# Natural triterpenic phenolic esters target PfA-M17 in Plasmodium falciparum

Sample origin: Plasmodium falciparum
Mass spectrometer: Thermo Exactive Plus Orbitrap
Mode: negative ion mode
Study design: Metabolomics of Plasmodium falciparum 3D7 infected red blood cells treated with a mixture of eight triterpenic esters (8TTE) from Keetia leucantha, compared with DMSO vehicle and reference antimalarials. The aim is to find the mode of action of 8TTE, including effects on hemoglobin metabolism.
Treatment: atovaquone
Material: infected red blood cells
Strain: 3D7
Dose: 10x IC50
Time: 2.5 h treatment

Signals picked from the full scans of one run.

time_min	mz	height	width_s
11.22	423.151	4.7e5	6
11.23	209.058	1.3e6	16
11.23	130.944	7.4e5	24
11.23	242.176	5.8e5	13
11.24	390.285	8.3e5	18
11.26	117.019	4.1e6	2
11.26	169.048	1.6e6	19
11.26	344.280	9.4e5	57
11.26	388.270	9.1e5	12
11.32	221.004	6.6e5	9
11.32	214.987	5.9e5	8
11.35	235.045	5.7e5	5
11.37	243.012	7.3e5	8
11.39	218.139	2.0e6	4
11.40	243.048	4.5e5	5
11.41	185.006	5.7e5	12
11.42	394.657	5.9e5	7
11.43	195.033	2.0e6	5
11.43	209.058	1.7e6	3
11.44	217.002	3.8e6	10
11.45	332.146	8.1e5	6
11.46	276.198	4.0e6	10
11.46	275.202	9.6e5	19
11.46	116.928	5.6e5	21
11.46	428.058	4.5e5	6
11.48	390.285	8.2e5	55
11.50	296.183	2.1e6	42
11.50	200.165	1.8e6	6
11.52	387.286	5.3e5	55
11.54	218.139	3.6e6	9
11.54	261.134	2.5e6	6
11.54	209.058	2.5e6	7
11.54	232.118	2.4e6	10
11.55	217.002	3.2e6	4
11.55	388.270	1.9e6	39
11.56	372.140	2.7e6	6
11.57	276.198	3.0e6	14
11.58	218.139	3.7e6	3
11.60	218.103	1.1e6	3
11.61	209.058	3.1e6	4
11.62	117.055	5.4e5	21
11.62	127.001	4.7e5	28
11.63	217.002	3.1e6	12
11.63	223.019	1.2e6	28
11.63	185.043	9.4e5	55
11.63	242.176	8.9e5	44
11.65	122.024	1.7e6	6
11.65	159.066	9.2e5	57
11.66	218.103	2.8e6	6
11.68	209.058	3.3e6	6
11.69	219.087	2.1e6	52
11.71	324.215	5.5e5	39
11.75	234.106	2.5e6	9
11.75	155.032	5.5e5	48
11.77	229.056	5.7e5	48
11.78	209.058	3.4e6	4
11.78	234.106	2.5e6	2
11.80	359.156	1.7e6	6
11.83	234.106	2.7e6	3
11.88	279.082	1.3e6	37
11.88	277.128	8.6e5	44
11.88	290.160	8.5e5	42
11.89	209.058	3.6e6	3
11.89	245.034	1.7e6	50
11.89	251.051	1.7e6	42
11.89	211.055	1.4e6	41
11.89	213.074	5.7e5	41
11.90	216.160	2.0e6	46
11.90	262.129	1.3e6	39
11.91	273.065	9.7e5	41
11.93	185.022	5.3e5	41
11.97	170.051	1.5e6	41
11.99	230.176	2.0e6	56
12.00	174.085	1.2e6	40
12.00	247.118	6.4e5	43
12.01	209.058	2.8e6	12
12.01	488.235	2.8e6	6
12.04	359.156	9.4e5	6
12.06	180.066	4.8e5	6
12.09	373.306	1.0e6	56
12.12	232.118	3.5e6	46
12.12	260.150	2.7e6	38
12.12	141.055	2.0e6	31
12.13	172.097	3.4e6	49
12.13	228.196	1.1e6	43
12.13	208.074	6.6e5	54
12.13	194.095	5.8e5	54
12.14	283.054	6.0e5	8
12.15	243.061	8.6e5	6
12.16	121.029	2.6e6	6
12.17	275.088	1.3e6	6
12.19	138.019	9.9e5	7
12.21	490.178	1.4e6	6
12.22	129.055	1.4e6	20
12.22	131.071	7.4e5	12
12.22	356.103	6.1e5	5
12.23	217.107	1.9e6	59
12.23	229.046	1.7e6	6
12.23	269.038	9.9e5	6
12.23	226.144	8.4e5	61
